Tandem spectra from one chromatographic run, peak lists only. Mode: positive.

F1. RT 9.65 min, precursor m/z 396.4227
396.420  100
90.976  55
226.953  52
158.961  35
250.184  17
352.807  14
130.127  13
88.934  12
317.202  11
129.986  10
189.094  10
94.038  9
176.979  9
135.005  9
231.062  8
104.999  7
256.031  7
142.018  7
329.174  7
201.041  7
280.951  7
394.311  7
161.018  6
211.070  6
393.204  6
130.160  6
283.039  6
329.245  6

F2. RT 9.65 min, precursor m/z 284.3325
284.332  100
80.948  11
90.974  8
215.006  8
262.895  8
279.904  7
216.922  6
240.231  5
248.902  5
261.897  4
282.212  4
133.088  4
230.865  4
82.946  4
281.905  4
269.920  3
116.971  3
215.098  3
282.791  3

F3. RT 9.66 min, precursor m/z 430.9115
226.951  100
158.963  41
429.286  38
429.319  37
294.937  19
90.978  18
428.310  16
191.017  15
363.803  10
217.005  10
428.220  10
429.020  10
221.154  10
317.876  10
321.859  9
87.976  8
365.146  8
135.012  8
357.272  8
317.370  8
428.267  8
179.033  7
80.948  7
207.134  7
234.189  7
373.224  7
292.919  6
296.871  6

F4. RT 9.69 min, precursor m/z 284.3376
80.948  100
216.927  72
90.981  55
279.904  49
152.006  45
238.990  42
218.921  37
228.891  37
233.904  37
129.091  35
200.039  35
219.100  35
261.892  35
133.972  34
266.185  34
259.905  32
256.268  31

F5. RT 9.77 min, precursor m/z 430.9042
226.953  100
158.964  37
429.293  24
90.976  19
429.252  11
132.983  7
100.077  6
197.031  6
304.975  6
157.994  6
156.987  6
365.059  5
78.061  5
170.022  5
141.124  5
164.147  5
192.903  5
376.311  5
362.926  4
158.941  4
160.988  4
226.916  4
262.149  4
123.044  4
428.413  4
269.903  4
153.094  4
185.094  4

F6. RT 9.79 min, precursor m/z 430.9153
226.950  100
429.317  51
90.976  46
158.963  33
261.114  11
390.958  10
191.014  9
317.886  9
365.159  9
429.251  9
140.848  8
294.947  8
158.925  8
331.367  8
212.048  7
363.924  7
152.962  7
163.074  7
388.984  7
429.166  6
227.952  6
295.088  6
362.913  6
393.009  6
365.127  5
383.354  5
428.756  5
195.974  5

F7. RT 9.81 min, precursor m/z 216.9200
80.947  100
90.975  61
82.944  11
151.944  9
192.985  9

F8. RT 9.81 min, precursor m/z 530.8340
226.952  100
158.965  33
90.977  19
316.967  8
394.156  7
466.095  6
472.363  6
163.014  5
258.050  5
213.978  5
355.285  5
515.121  5
152.009  5
528.968  5
259.137  4
260.814  4
416.963  4
528.387  4
208.916  4
291.965  4
328.979  4
471.336  4
527.428  4
528.298  4
528.451  4
284.293  4
396.916  4
460.194  4

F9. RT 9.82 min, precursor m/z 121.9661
121.967  100
108.066  6

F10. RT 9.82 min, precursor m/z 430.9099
226.953  100
90.976  23
429.284  18
429.314  16
158.964  7
227.949  7
428.300  5
294.935  4
163.001  4
227.004  4
343.254  4
373.240  4
428.195  4
224.992  3
428.345  3
175.955  3
80.942  3
365.025  3
365.141  3
168.034  3
244.999  3
293.994  3
306.900  3
382.980  3
87.976  3
285.220  3
428.231  3
264.854  2

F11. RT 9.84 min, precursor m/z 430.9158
226.952  100
429.326  32
90.976  29
158.962  15
80.947  11
361.017  10
428.301  9
362.927  8
160.971  8
357.160  7
217.037  7
193.060  7
413.707  7
428.726  7
170.107  6
148.958  6
428.275  6
429.202  6
203.059  6
228.960  6
265.026  6
170.038  5
233.018  5
242.850  5
347.045  5
315.958  5
320.856  5
409.270  4

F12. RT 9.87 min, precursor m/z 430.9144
226.951  100
90.977  62
158.963  26
429.317  23
429.286  23
294.941  12
428.313  11
80.948  9
429.382  8
267.122  7
391.314  7
296.994  6
184.887  6
318.986  6
258.015  6
311.287  6
428.351  6
304.327  5
383.949  5
362.920  5
184.874  5
428.215  5
194.052  4
266.136  4
429.168  4
123.044  4
261.136  4
170.030  4

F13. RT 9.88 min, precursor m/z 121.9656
121.968  100
82.064  8
83.056  6

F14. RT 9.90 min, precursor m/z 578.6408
326.377  100
298.346  82
299.346  39
576.413  23
575.411  20
296.330  19
333.172  18
263.958  16
132.991  15
176.007  15
327.384  14
375.340  13
401.248  13
237.108  13
265.255  12
274.859  12
360.987  11
443.150  11
575.366  11
371.160  11
471.306  11
237.988  10
300.074  10
281.131  10
323.011  10
368.968  10
243.917  10
204.985  9

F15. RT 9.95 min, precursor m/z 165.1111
124.087  100
165.112  21
148.089  12
125.089  7
142.066  7
84.043  6
147.087  5
124.065  5
137.109  5
149.073  4
126.072  4

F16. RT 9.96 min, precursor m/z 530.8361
226.950  100
158.964  22
90.975  21
443.031  10
499.204  10
382.978  7
85.103  7
195.976  7
258.937  7
473.419  7
461.119  6
527.982  6
529.268  6
315.963  6
167.024  6
264.957  6
303.959  6
324.995  6
132.956  5
397.108  5
192.017  5
294.939  5
184.885  5
345.235  5
190.883  5
226.916  5
260.940  5
489.306  5

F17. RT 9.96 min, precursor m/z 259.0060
90.976  100
190.902  15
147.014  9
189.141  6
190.965  6
257.160  6
87.980  5
216.013  5
208.983  4
241.274  4
223.094  4
223.171  4
257.136  4
104.006  4
121.984  4
191.008  4
213.896  3

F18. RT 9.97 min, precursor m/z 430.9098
226.951  100
90.976  19
362.925  18
429.306  15
158.963  14
300.999  6
294.939  6
428.320  6
428.231  5
171.971  5
201.970  4
207.128  4
270.905  4
190.018  4
429.369  4
316.967  4
429.210  4
149.060  3
207.103  3
372.171  3
148.932  3
197.016  3
296.972  3
385.116  3
297.101  3
429.146  3
181.089  3
292.982  3

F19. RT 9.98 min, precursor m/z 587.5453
587.553  100
226.956  19
585.476  12
582.359  10
558.023  10
494.910  9
583.897  8
299.185  8
548.596  8
585.543  8
352.901  7
183.968  7
584.900  7
389.152  7
172.996  7
309.963  7
455.236  7
199.966  6
228.817  6
268.967  6
339.894  6
170.022  6
284.908  5
230.094  5
310.931  5
472.917  5
520.916  5
584.402  5

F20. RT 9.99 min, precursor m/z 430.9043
226.950  100
158.965  38
90.977  37
429.315  27
429.279  14
227.955  13
219.127  8
304.347  7
429.106  7
170.962  7
428.304  7
258.997  7
159.974  6
186.891  6
203.056  6
370.235  6
294.949  6
379.026  5
296.995  5
317.066  5
373.208  5
170.025  5
176.989  5
428.231  5
428.337  5
191.037  5
156.982  4
407.303  4

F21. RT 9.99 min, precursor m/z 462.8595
226.952  100
158.965  72
90.978  45
148.010  12
461.230  11
461.338  11
252.880  9
195.976  8
240.976  6
120.989  6
327.160  6
390.259  6
397.133  6
400.227  6
260.956  5
294.992  5
422.953  5
107.967  5
135.009  5
460.327  5
336.977  5
394.921  5
421.329  5
425.191  5
460.363  5
140.064  4
184.889  4
461.285  4

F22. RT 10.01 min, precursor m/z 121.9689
121.966  100
122.098  12
121.078  8
122.068  6
121.941  5
120.968  5

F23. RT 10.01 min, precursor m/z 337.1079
337.104  100
132.991  5
267.987  4
271.095  4
184.889  4
133.982  4
90.974  3
293.155  3
185.017  3
214.097  3
237.118  3
268.994  3
129.990  3
318.036  3
251.128  2

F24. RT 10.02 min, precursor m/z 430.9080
226.950  100
90.976  39
158.965  24
429.247  11
91.056  8
345.238  7
429.321  7
190.911  7
293.184  6
385.878  6
428.343  6
359.077  6
429.282  6
382.883  5
226.921  5
229.014  5
428.309  5
374.203  5
415.256  5
277.177  4
388.842  4
295.096  4
428.736  4
172.110  4
228.956  4
362.891  4
190.018  3
344.222  3

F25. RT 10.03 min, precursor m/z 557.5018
557.499  100
554.642  39
554.379  38
554.879  33
218.921  23
226.950  22
555.424  21
352.907  21
270.977  18
216.924  15
203.127  12
158.963  11
389.337  11
555.348  11
555.377  11
217.080  10
269.999  10
352.803  10
347.995  9
151.093  9
90.976  9
242.062  9
501.052  9
147.045  8
279.076  8
284.269  8
536.838  8
142.931  8

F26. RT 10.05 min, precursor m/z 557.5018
557.504  100
554.650  21
158.967  17
554.873  17
554.374  14
216.927  14
553.659  9
218.921  9
555.600  9
555.364  8
555.423  8
124.045  7
239.060  7
549.309  7
421.898  7
515.327  7
284.924  7
354.896  7
284.297  6
474.424  6
90.976  6
327.991  6
545.373  6
121.991  5
226.867  5
340.987  5
157.120  5
286.964  5

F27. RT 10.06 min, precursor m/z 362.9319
226.951  100
90.977  70
158.967  56
213.929  7
361.146  6
294.935  6
90.956  5
175.038  5
147.043  5
361.273  4
257.112  4
307.118  4
140.972  4
195.054  4
92.982  4
161.026  4
166.173  4
243.100  4
253.006  4
227.992  3
361.231  3
321.135  3
145.106  3
179.068  3
296.087  3
322.950  3
167.042  3
82.948  3

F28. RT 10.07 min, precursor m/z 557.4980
557.503  100
226.946  34
554.869  31
90.973  30
554.654  25
515.323  23
553.650  22
555.375  21
216.925  18
231.061  18
554.400  15
87.047  13
407.385  13
555.646  12
555.433  12
142.062  11
147.998  11
350.956  11
554.492  11
195.977  11
87.977  11
554.352  11
190.025  10
327.205  10
423.115  10
523.773  10
328.920  9
409.948  9

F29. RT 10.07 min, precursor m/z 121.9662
121.967  100
95.060  9

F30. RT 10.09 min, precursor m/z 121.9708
121.967  100
80.936  7
98.948  6

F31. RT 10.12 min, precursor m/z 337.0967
209.098  100
270.981  100
135.002  94
249.975  91
177.090  79
298.174  79
319.000  79
277.131  76
335.217  76
107.059  73
170.048  70
221.979  70
271.121  70
158.094  61
203.104  61
132.986  58
335.174  58
268.997  51
298.863  51
196.090  48

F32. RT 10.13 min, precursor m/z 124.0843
124.087  100
83.060  3

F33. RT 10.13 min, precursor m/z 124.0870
124.087  100
83.057  1

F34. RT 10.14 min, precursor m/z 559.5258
559.519  100
90.978  19
158.967  15
226.953  13
295.892  8
557.286  7
557.909  7
557.510  7
320.959  6
378.876  5
326.909  5
424.090  5
291.082  5
109.096  5
332.029  5
378.983  5
352.920  5
215.004  4
511.931  4
87.043  4
165.009  4
222.049  4
251.126  4
184.909  4
227.951  4
249.974  4
318.009  4
362.932  4

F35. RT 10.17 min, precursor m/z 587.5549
585.476  100
226.955  93
586.050  91
583.883  81
282.284  80
584.400  75
512.330  61
558.007  59
370.044  58
195.968  54
343.223  54
184.894  53
394.894  53
311.864  49
443.302  49
257.034  47
277.109  47
329.161  47
384.933  47
584.837  47
80.947  44
99.116  42
244.974  42
313.194  42
544.292  42
554.875  42
585.423  42
101.073  41

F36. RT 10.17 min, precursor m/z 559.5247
559.519  100
158.964  22
226.951  13
457.279  12
90.973  12
557.433  10
322.970  9
557.494  9
101.068  7
200.955  7
520.977  6
557.835  6
491.959  6
493.996  6
515.330  6
544.477  6
288.947  5
321.003  5
187.006  5
358.983  5
123.117  5
124.080  5
516.324  5
556.862  5
557.287  5
296.978  5
330.841  5
97.094  4

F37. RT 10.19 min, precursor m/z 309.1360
309.133  100
90.976  33
307.143  15
162.998  13
158.960  12
152.956  10
123.040  10
174.937  9
176.040  9
241.040  9
291.230  9
184.883  9
263.955  8
172.987  8
241.119  7
262.216  7
165.090  7
195.975  7
199.081  7

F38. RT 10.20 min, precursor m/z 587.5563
158.963  100
216.925  71
368.954  54
226.946  44
416.995  44
585.520  41
184.896  40
584.748  40
584.420  37
315.170  35
322.941  34
389.253  33
562.396  33
282.338  32
584.377  31
389.916  30
572.548  30
387.267  29
157.132  28
252.842  27
305.965  27
339.831  27
371.225  27
426.922  27
450.983  27
569.332  27
298.304  26
394.016  26

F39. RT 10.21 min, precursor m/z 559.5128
559.516  100
158.964  12
226.955  11
90.976  8
557.403  8
557.495  7
557.370  7
120.982  7
256.964  4
557.452  4
557.898  4
227.956  4
295.897  4
216.919  4
184.898  4
322.974  4
515.320  4
556.448  4
287.991  4
352.892  4
422.980  3
356.981  3
115.112  3
354.895  3
134.997  3
187.030  3
202.047  3
252.858  3

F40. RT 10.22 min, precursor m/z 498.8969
226.951  100
158.965  55
495.575  18
496.336  14
158.944  14
227.957  12
362.926  12
497.289  9
497.187  8
240.275  7
90.976  7
496.521  7
497.349  7
145.084  7
191.011  7
363.888  7
496.563  7
315.158  6
496.823  6
454.957  6
497.027  6
176.970  6
200.043  5
317.013  5
294.894  5
318.997  5
97.104  5
107.963  5

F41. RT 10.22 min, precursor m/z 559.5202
559.517  100
226.946  13
158.968  9
352.897  6
557.491  5
469.311  5
283.279  4
557.472  4
140.045  4
91.980  4
135.007  4
354.896  4
425.067  4
90.976  4
157.094  3
171.097  3
87.975  3
304.816  3
427.312  3
256.267  3
87.045  3
254.277  3
149.017  3
413.260  3
469.180  3
493.207  3
212.026  3
306.225  3

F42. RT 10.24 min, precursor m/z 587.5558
368.966  100
90.974  92
585.065  92
497.894  83
352.901  79
494.896  79
585.442  79
279.023  77
584.888  67
179.026  65
184.887  65
586.044  65
216.932  63
327.040  63
585.492  62
280.245  60
247.052  58
314.996  58
229.075  56
259.037  52
386.102  52
583.385  52
585.549  52
352.161  50
388.956  50
426.916  50
521.036  50
204.947  48

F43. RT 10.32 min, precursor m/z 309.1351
309.132  100
158.966  24
307.185  17
90.974  16
180.986  12
179.065  12
175.945  11
189.054  11
263.965  9
221.155  9
241.035  8
226.949  8
307.145  8

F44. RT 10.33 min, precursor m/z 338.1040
338.106  100
135.004  24
269.130  22
336.182  22
280.121  21
200.955  20
336.316  20
172.139  18
213.976  18
216.119  17
285.131  16
202.965  16
309.180  16
203.070  15
223.104  13
331.109  13
203.051  12
336.233  12
114.080  12
132.986  11
270.030  11
272.977  11

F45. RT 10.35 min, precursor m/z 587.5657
548.953  100
584.041  83
586.049  83
543.989  65
585.534  65
352.913  63
584.316  63
117.088  60
292.226  60
539.546  60
215.054  54
253.048  54
585.599  54
585.446  52
312.995  50
565.423  50
218.918  48
231.000  48
252.970  48
386.964  48
407.196  48
455.136  48
468.885  48
231.095  46
253.002  46
354.882  46
449.001  46
266.966  44

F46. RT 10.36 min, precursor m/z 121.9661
121.966  100
81.056  6

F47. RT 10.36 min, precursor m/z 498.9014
226.952  100
158.963  28
495.570  24
90.978  14
496.837  14
362.927  14
497.222  10
496.573  9
496.502  8
497.272  8
176.986  8
210.915  8
189.086  7
230.252  7
363.046  7
90.061  6
194.091  6
371.947  6
301.153  6
475.800  6
207.097  5
294.933  5
283.082  5
286.853  5
365.160  5
394.935  5
282.138  5
316.226  5

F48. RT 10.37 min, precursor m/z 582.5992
579.663  100
282.282  30
537.534  28
580.665  28
578.665  14
226.949  14
299.306  11
538.527  8
300.308  8
283.294  7
580.614  7
263.966  7
281.298  6
331.948  6
170.029  6
298.348  6
535.909  6
117.094  5
344.988  5
327.337  5
233.044  4
370.003  4
309.105  4
113.134  4
242.286  4
263.920  4
399.879  4
566.493  4

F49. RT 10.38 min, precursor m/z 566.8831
564.634  100
430.912  59
226.955  56
362.927  49
158.964  35
90.978  30
294.941  18
563.533  15
282.279  13
431.878  12
193.079  10
299.304  9
565.340  9
231.059  9
565.143  8
163.059  8
295.900  8
281.295  8
563.405  8
322.207  7
327.337  7
498.390  7
148.015  7
498.931  7
295.088  7
226.922  6
299.359  6
359.167  6

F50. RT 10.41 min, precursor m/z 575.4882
575.495  100
298.345  67
573.358  56
573.528  35
573.495  28
195.977  25
270.982  25
547.406  25
155.067  25
552.848  23
75.922  23
193.080  23
328.922  23
149.018  22
369.884  22
135.010  20
226.962  19
499.878  19
109.026  18
234.019  18
341.305  18
370.948  18
158.953  18
217.080  18
326.374  18
468.989  18
198.990  17
237.001  17

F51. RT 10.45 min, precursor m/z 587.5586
587.551  100
226.950  15
368.946  11
450.997  11
585.524  9
554.380  8
186.124  7
341.218  7
584.410  7
584.920  7
454.103  6
480.969  6
454.997  6
317.878  6
518.921  6
585.356  6
205.054  6
523.036  6
578.329  6
584.364  6
584.887  6
586.047  6
319.106  6
339.135  5
311.923  5
352.976  5
494.900  5
584.450  5

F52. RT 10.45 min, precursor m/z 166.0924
124.087  100
125.070  16
148.084  6
149.086  5
126.065  4
128.055  4
83.041  4
108.003  4
125.097  4
109.073  4
83.061  3

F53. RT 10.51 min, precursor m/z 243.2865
85.101  100
90.976  98
99.114  46
199.935  37
233.232  37
226.159  25
86.994  24
107.965  24
113.124  22
213.985  22
125.982  19
203.132  19
87.975  17

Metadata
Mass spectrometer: impact
Study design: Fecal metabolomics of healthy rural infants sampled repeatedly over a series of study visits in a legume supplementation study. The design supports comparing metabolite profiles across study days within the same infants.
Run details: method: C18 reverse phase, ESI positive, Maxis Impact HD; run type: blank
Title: Malawi Legume Study
MassIVE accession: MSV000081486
